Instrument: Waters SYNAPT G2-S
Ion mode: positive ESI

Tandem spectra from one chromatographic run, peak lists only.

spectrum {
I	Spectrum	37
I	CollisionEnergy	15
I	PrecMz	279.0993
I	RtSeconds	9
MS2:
90.9706 | 8
127.0649 | 8
128.0448 | 5
129.0826 | 12
183.0496 | 8
201.0588 | 100
202.0598 | 34
241.7388 | 15
279.1005 | 59
}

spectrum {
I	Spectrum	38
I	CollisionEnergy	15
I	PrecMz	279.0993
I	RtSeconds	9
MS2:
127.0725 | 7
129.0817 | 8
130.0843 | 10
173.0658 | 23
174.0699 | 5
189.9285 | 16
201.0527 | 29
201.0603 | 100
202.0620 | 21
214.2295 | 28
228.1179 | 4
279.0963 | 29
}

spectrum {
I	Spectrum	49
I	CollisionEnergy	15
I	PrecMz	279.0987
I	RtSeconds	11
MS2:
63.0521 | 7
98.0224 | 15
105.0271 | 4
183.0476 | 11
201.0573 | 92
201.1280 | 9
207.7953 | 6
223.8928 | 10
244.1317 | 13
249.0930 | 14
258.9876 | 8
260.8585 | 12
276.9347 | 29
279.0988 | 100
}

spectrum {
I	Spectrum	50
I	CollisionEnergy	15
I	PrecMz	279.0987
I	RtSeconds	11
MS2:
71.9172 | 14
129.0855 | 14
153.0877 | 8
171.0497 | 18
183.0468 | 6
186.0983 | 18
201.0571 | 100
202.0631 | 20
243.2328 | 7
259.0813 | 9
279.1003 | 72
}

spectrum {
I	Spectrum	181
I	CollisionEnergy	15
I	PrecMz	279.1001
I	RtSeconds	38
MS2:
74.0906 | 12
96.0270 | 12
129.0826 | 12
170.0418 | 20
171.7935 | 14
190.8549 | 13
195.0900 | 14
196.0722 | 16
200.8709 | 10
201.0578 | 100
201.1622 | 11
202.0601 | 42
242.7633 | 14
279.0961 | 100
}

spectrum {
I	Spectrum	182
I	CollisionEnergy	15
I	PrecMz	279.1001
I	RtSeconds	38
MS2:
151.0481 | 25
166.8293 | 5
171.0513 | 6
172.0521 | 9
173.0641 | 27
183.0488 | 9
185.9835 | 18
187.0134 | 37
201.0587 | 100
202.0590 | 6
211.2668 | 16
276.0817 | 5
279.0968 | 40
}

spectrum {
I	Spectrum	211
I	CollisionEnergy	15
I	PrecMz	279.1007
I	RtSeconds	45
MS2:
126.0565 | 22
129.0814 | 32
129.1699 | 64
133.0360 | 27
154.0929 | 30
173.0608 | 22
173.0670 | 100
201.0598 | 69
202.0621 | 25
204.9614 | 22
219.0670 | 24
252.7835 | 24
256.2924 | 58
279.1044 | 31
}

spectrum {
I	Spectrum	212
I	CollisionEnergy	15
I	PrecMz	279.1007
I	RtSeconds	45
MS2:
150.0346 | 23
152.0754 | 6
170.1138 | 8
173.0642 | 12
174.0698 | 14
183.0490 | 4
201.0583 | 100
266.9937 | 6
}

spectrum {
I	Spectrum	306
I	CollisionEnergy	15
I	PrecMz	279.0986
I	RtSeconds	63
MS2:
63.0504 | 29
106.1467 | 46
115.0651 | 46
152.0789 | 36
156.1617 | 29
171.0529 | 40
182.1982 | 55
197.0301 | 91
201.0543 | 55
201.0612 | 83
203.0635 | 72
212.1472 | 56
252.3176 | 65
279.0973 | 100
}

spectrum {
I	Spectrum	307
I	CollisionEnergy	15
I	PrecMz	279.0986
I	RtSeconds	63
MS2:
123.0157 | 10
154.0897 | 53
157.0359 | 27
173.0660 | 83
179.0146 | 10
181.0954 | 16
183.0535 | 13
199.0460 | 9
201.0574 | 71
201.2359 | 11
202.0564 | 29
202.0616 | 17
279.0963 | 100
}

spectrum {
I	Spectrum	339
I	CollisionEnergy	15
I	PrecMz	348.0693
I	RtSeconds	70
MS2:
91.1165 | 4
119.0512 | 15
136.0757 | 100
136.1492 | 6
155.0994 | 13
206.9393 | 8
207.0095 | 4
320.7855 | 6
324.6637 | 6
334.9033 | 10
}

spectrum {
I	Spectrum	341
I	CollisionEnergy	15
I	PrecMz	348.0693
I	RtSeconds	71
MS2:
136.0771 | 100
137.0853 | 5
348.0706 | 6
}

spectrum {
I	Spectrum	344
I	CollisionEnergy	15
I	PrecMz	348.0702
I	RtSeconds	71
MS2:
136.0768 | 100
137.1226 | 7
177.0771 | 5
312.2714 | 5
}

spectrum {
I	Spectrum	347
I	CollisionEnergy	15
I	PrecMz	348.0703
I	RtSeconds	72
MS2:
92.0403 | 6
119.0520 | 8
136.0765 | 100
158.9064 | 4
196.7909 | 4
264.0231 | 5
}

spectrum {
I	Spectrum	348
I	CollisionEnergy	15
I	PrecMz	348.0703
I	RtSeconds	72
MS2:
119.0498 | 4
136.0765 | 100
137.0794 | 7
178.0857 | 5
319.7365 | 17
}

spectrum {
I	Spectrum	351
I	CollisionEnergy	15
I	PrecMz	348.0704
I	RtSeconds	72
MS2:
119.0508 | 5
136.0762 | 100
137.0820 | 5
237.8907 | 7
}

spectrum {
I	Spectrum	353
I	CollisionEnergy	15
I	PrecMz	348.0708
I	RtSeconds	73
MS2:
119.0498 | 7
136.0765 | 100
137.0799 | 8
}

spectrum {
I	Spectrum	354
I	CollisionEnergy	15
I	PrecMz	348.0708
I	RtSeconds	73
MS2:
119.0512 | 7
136.0761 | 100
137.0796 | 7
}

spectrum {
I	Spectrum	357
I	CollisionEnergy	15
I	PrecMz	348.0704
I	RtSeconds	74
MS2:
119.0519 | 7
136.0758 | 100
}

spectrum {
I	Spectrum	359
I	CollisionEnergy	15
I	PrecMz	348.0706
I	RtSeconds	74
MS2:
119.0503 | 21
136.0768 | 100
137.0741 | 9
137.0794 | 6
163.8992 | 7
}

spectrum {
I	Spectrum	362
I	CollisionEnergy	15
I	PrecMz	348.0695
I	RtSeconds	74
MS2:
94.0562 | 8
119.0508 | 6
136.0767 | 100
137.0791 | 6
192.9349 | 5
259.7817 | 5
}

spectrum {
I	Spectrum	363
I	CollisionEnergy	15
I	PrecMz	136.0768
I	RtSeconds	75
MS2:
102.4640 | 78
136.0799 | 100
}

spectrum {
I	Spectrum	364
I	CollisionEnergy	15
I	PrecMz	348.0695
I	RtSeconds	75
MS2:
136.0760 | 100
}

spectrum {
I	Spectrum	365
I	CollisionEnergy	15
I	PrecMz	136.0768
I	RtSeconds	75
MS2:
53.9909 | 100
64.9964 | 92
136.0728 | 53
}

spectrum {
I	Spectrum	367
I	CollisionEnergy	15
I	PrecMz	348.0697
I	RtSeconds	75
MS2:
119.0505 | 15
136.0762 | 100
274.0210 | 5
339.9266 | 5
}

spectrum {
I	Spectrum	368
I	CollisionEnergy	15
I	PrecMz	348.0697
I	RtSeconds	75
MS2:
119.0505 | 6
136.0762 | 100
137.0771 | 13
137.0813 | 8
178.0841 | 8
}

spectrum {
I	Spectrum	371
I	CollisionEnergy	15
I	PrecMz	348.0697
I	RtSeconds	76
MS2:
136.0771 | 100
137.0791 | 7
}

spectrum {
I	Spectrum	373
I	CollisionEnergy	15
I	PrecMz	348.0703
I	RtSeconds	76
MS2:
136.0772 | 100
176.1690 | 5
}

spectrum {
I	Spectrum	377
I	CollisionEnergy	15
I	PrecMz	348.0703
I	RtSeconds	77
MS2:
119.0512 | 4
136.0769 | 100
137.0801 | 6
280.7686 | 4
}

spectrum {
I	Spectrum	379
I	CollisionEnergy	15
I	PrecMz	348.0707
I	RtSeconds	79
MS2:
136.0771 | 100
136.3533 | 5
}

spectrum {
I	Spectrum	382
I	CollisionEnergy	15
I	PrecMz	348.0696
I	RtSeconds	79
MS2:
136.0759 | 100
137.0780 | 19
198.1131 | 7
308.8886 | 5
348.0694 | 5
}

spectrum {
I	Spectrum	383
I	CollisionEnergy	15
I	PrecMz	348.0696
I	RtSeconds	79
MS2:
119.0512 | 5
136.0762 | 100
137.0768 | 12
137.0809 | 8
288.7226 | 5
}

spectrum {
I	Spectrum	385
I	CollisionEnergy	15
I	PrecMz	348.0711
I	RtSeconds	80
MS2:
77.0645 | 8
97.0426 | 22
119.0504 | 16
136.0767 | 100
137.0751 | 14
250.1033 | 4
251.1020 | 12
267.9621 | 21
}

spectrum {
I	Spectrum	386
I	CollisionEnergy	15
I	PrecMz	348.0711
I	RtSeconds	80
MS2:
94.0562 | 6
119.0488 | 16
136.0760 | 100
136.0801 | 24
136.1238 | 5
137.0722 | 8
137.0799 | 9
151.1946 | 13
276.2931 | 9
}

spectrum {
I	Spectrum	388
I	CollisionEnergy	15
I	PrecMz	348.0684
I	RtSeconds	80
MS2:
61.9337 | 7
68.0198 | 10
92.0387 | 11
97.0446 | 8
111.1344 | 8
123.0052 | 7
136.0758 | 100
211.2563 | 5
213.7786 | 10
224.2054 | 5
267.9062 | 9
304.2510 | 6
307.0592 | 5
344.9252 | 8
}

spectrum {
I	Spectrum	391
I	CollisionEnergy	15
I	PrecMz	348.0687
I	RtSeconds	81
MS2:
119.0480 | 8
119.0536 | 15
123.8480 | 8
136.0751 | 100
137.0740 | 12
137.0842 | 8
184.0615 | 10
193.2477 | 4
210.0581 | 10
311.6756 | 11
}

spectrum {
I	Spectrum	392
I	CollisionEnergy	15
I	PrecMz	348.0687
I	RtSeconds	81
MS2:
136.0760 | 100
136.1808 | 4
137.0744 | 9
138.0844 | 9
160.8616 | 11
288.8934 | 4
308.7159 | 7
}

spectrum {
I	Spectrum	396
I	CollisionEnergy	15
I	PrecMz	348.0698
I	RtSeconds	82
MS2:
97.0425 | 10
107.0219 | 13
119.0500 | 32
136.0757 | 100
137.0790 | 43
214.8785 | 9
227.0069 | 29
251.0554 | 13
258.9614 | 17
259.7516 | 30
265.8771 | 15
269.1176 | 33
284.2247 | 29
323.7429 | 7
}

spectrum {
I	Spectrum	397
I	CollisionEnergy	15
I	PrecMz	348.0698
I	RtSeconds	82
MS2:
119.0536 | 12
136.0771 | 100
137.0790 | 5
178.1869 | 15
235.7778 | 7
260.3216 | 4
271.0148 | 14
}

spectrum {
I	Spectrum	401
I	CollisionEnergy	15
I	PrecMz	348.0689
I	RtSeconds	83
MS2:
119.0510 | 16
136.0773 | 100
137.0704 | 7
137.0816 | 8
178.0833 | 8
266.8647 | 5
}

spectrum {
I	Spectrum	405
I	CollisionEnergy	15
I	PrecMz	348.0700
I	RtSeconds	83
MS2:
64.0066 | 9
97.0428 | 4
119.0493 | 11
119.0532 | 9
136.0769 | 100
244.2854 | 11
280.8694 | 12
}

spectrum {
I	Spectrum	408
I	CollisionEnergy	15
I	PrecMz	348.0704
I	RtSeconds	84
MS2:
92.0409 | 4
108.0600 | 8
119.0407 | 4
119.0503 | 11
128.0008 | 7
136.0759 | 100
174.8650 | 5
219.0072 | 12
286.3107 | 6
297.0987 | 11
}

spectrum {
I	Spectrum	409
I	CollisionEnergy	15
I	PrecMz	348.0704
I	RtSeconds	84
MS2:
85.0104 | 15
118.0540 | 10
135.1795 | 6
136.0769 | 100
137.0694 | 4
137.0810 | 8
148.0762 | 4
165.1287 | 5
207.0834 | 6
272.1568 | 8
}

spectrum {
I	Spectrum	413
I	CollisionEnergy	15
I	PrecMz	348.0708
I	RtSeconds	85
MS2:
97.0433 | 11
119.0495 | 15
134.0886 | 5
136.0770 | 100
137.0790 | 7
172.8194 | 5
184.0988 | 7
264.0932 | 4
295.0736 | 6
295.2325 | 17
316.8902 | 4
}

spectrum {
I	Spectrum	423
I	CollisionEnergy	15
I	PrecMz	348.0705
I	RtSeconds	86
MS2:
119.0465 | 8
119.0516 | 7
136.0755 | 100
137.0817 | 4
171.2000 | 5
187.7930 | 4
249.9415 | 5
}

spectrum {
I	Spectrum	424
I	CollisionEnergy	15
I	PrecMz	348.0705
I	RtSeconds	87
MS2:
53.0104 | 6
109.9400 | 5
119.0502 | 19
133.0662 | 4
136.0763 | 100
137.0722 | 11
137.0809 | 8
148.0735 | 5
187.7965 | 15
216.1382 | 5
323.9671 | 4
}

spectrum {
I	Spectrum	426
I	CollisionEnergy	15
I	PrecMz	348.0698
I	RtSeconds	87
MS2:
113.9586 | 4
119.0539 | 5
120.0540 | 7
136.0765 | 100
137.0800 | 15
169.1960 | 6
}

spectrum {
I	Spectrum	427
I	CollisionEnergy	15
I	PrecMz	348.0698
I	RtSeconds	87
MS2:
101.8568 | 8
110.0689 | 5
119.0513 | 13
136.0761 | 100
136.1188 | 5
}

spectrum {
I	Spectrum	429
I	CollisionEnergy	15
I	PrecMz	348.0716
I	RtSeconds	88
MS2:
92.0406 | 5
110.0700 | 5
119.0512 | 5
136.0762 | 100
137.0794 | 6
168.9342 | 4
179.7885 | 6
272.2759 | 4
}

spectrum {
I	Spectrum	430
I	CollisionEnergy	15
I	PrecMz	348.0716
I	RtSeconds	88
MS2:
119.0322 | 4
119.0516 | 6
136.0765 | 100
}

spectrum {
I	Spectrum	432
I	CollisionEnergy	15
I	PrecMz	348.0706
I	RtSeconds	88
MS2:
136.0773 | 100
207.9571 | 5
212.2125 | 6
219.8920 | 8
261.1807 | 6
275.0338 | 6
308.3019 | 7
344.2683 | 15
}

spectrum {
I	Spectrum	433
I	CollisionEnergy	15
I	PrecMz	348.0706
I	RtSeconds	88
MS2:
82.0561 | 12
130.1205 | 9
136.0765 | 100
137.0723 | 5
137.0807 | 8
143.9094 | 8
206.2210 | 5
330.7085 | 5
}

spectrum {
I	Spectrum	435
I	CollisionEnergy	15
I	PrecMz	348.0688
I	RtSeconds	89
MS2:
67.0439 | 4
119.0512 | 11
131.8563 | 5
136.0765 | 100
137.0704 | 8
264.8854 | 5
270.9259 | 6
276.1246 | 8
278.2255 | 5
305.3613 | 6
}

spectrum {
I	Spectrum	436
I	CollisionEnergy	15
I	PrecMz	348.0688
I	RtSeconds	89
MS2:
82.0475 | 10
97.0426 | 8
136.0781 | 100
138.0737 | 10
217.9186 | 8
318.0415 | 4
}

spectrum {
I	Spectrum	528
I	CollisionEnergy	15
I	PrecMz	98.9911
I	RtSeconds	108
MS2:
59.4016 | 55
70.0893 | 100
74.1346 | 70
}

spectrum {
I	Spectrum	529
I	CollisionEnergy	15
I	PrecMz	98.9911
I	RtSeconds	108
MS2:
50.3336 | 47
73.0990 | 100
}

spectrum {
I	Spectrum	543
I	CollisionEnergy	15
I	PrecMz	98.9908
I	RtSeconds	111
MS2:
63.7725 | 77
77.3450 | 43
80.7149 | 95
82.1809 | 100
}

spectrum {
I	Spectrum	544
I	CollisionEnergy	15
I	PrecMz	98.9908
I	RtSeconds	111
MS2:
51.1799 | 100
}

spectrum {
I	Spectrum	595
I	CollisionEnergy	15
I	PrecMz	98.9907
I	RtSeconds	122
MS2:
74.7481 | 100
}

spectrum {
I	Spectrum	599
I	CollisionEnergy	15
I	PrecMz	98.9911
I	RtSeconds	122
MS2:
55.2326 | 28
57.5947 | 65
62.4136 | 100
84.8641 | 26
91.0937 | 96
91.4980 | 39
}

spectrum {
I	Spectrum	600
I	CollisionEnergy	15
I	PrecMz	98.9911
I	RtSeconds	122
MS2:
67.1075 | 100
72.3139 | 54
}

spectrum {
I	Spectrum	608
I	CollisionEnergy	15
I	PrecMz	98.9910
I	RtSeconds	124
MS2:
53.5860 | 84
63.2087 | 49
71.3060 | 35
75.3091 | 100
75.5166 | 56
}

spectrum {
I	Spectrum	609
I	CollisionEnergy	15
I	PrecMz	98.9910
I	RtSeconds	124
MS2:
51.8744 | 100
}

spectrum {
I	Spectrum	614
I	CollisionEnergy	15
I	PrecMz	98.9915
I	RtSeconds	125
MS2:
52.2649 | 43
55.2182 | 100
75.7274 | 38
}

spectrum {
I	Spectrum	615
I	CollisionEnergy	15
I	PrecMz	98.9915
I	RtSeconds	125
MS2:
90.2127 | 100
}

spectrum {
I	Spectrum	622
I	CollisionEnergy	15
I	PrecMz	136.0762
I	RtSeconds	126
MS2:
106.0375 | 88
109.0646 | 27
119.0465 | 33
119.0512 | 45
125.1091 | 80
136.0754 | 100
}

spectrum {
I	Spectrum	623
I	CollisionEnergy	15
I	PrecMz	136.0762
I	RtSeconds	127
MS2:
77.0299 | 49
92.0388 | 26
119.0509 | 74
136.0771 | 100
}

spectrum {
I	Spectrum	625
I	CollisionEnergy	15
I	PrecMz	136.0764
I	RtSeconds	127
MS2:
99.1000 | 28
116.9575 | 20
123.0177 | 12
136.0763 | 100
}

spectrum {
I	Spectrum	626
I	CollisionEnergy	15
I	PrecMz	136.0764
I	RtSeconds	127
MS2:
65.0300 | 16
92.0390 | 9
98.9925 | 11
109.0671 | 18
119.0514 | 100
136.0766 | 41
}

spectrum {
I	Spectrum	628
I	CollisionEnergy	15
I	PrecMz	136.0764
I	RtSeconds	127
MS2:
106.9316 | 38
119.0507 | 100
120.0543 | 30
136.0753 | 28
}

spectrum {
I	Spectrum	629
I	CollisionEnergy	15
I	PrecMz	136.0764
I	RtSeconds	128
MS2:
50.6558 | 27
113.9455 | 66
119.0488 | 70
128.7653 | 100
136.0728 | 34
}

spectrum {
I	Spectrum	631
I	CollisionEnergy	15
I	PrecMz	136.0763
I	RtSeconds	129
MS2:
92.0378 | 21
97.0921 | 32
119.0416 | 33
119.0509 | 72
136.0762 | 100
}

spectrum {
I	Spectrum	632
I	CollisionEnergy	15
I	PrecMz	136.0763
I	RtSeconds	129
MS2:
119.0484 | 11
120.0489 | 27
136.0747 | 100
}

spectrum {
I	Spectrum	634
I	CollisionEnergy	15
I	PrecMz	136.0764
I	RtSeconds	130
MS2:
66.3424 | 11
67.4112 | 15
119.0519 | 100
136.0762 | 82
}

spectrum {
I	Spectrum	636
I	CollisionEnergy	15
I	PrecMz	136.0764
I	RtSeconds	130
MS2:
77.0636 | 23
119.0496 | 64
136.0761 | 100
}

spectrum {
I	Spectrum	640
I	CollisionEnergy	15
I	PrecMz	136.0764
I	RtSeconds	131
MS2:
98.9899 | 20
119.0483 | 22
119.0531 | 42
120.0572 | 15
136.0794 | 100
}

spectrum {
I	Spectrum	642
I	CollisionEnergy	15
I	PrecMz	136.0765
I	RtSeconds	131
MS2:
92.0397 | 44
96.0591 | 24
119.0512 | 39
124.8922 | 26
136.0749 | 100
}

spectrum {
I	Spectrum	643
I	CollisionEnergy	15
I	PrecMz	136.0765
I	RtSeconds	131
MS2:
119.0512 | 70
136.0771 | 100
}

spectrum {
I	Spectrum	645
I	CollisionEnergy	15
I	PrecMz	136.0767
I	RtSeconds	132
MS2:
92.0418 | 28
94.0552 | 100
96.8789 | 90
119.0494 | 32
}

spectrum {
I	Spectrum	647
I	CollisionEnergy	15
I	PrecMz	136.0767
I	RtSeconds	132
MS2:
136.0761 | 100
136.2972 | 57
}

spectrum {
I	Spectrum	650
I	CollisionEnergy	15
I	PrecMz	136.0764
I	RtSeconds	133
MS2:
65.0291 | 68
67.0439 | 60
84.1198 | 68
119.0502 | 67
122.0022 | 41
130.1728 | 65
136.0780 | 100
}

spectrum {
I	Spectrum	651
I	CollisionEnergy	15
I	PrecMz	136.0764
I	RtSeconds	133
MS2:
114.7003 | 100
119.0512 | 48
136.0765 | 79
}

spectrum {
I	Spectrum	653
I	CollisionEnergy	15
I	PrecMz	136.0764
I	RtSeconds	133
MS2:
91.0311 | 70
109.0684 | 100
119.0511 | 96
136.0728 | 64
}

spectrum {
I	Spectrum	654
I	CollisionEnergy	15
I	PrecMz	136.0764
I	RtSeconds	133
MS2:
93.0625 | 24
94.0520 | 28
98.9913 | 26
119.0510 | 36
136.0767 | 100
}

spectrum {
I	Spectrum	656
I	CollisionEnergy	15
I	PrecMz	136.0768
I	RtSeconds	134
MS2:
79.6002 | 46
98.6608 | 46
100.1880 | 27
102.8197 | 100
109.0650 | 50
132.4178 | 75
136.0769 | 82
}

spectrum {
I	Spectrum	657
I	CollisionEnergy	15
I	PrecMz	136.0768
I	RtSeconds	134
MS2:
59.7077 | 33
74.2257 | 65
98.9882 | 76
130.2864 | 89
130.9375 | 95
136.0754 | 100
}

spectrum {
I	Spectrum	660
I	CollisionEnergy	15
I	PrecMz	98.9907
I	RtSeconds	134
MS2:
64.4814 | 28
86.5017 | 32
88.3765 | 100
}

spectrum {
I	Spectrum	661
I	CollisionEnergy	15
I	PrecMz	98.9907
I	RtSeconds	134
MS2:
84.0476 | 100
}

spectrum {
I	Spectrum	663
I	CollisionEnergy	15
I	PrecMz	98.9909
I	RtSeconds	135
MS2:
61.4685 | 100
81.2632 | 26
88.5166 | 28
}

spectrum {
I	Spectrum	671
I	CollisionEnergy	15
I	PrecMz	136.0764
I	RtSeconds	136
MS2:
92.0396 | 20
98.9900 | 23
119.0468 | 6
119.0507 | 15
136.0772 | 100
}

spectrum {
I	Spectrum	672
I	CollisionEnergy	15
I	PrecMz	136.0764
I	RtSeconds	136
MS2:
94.0549 | 23
98.9907 | 29
119.0536 | 100
121.0569 | 11
124.9600 | 17
136.0767 | 42
}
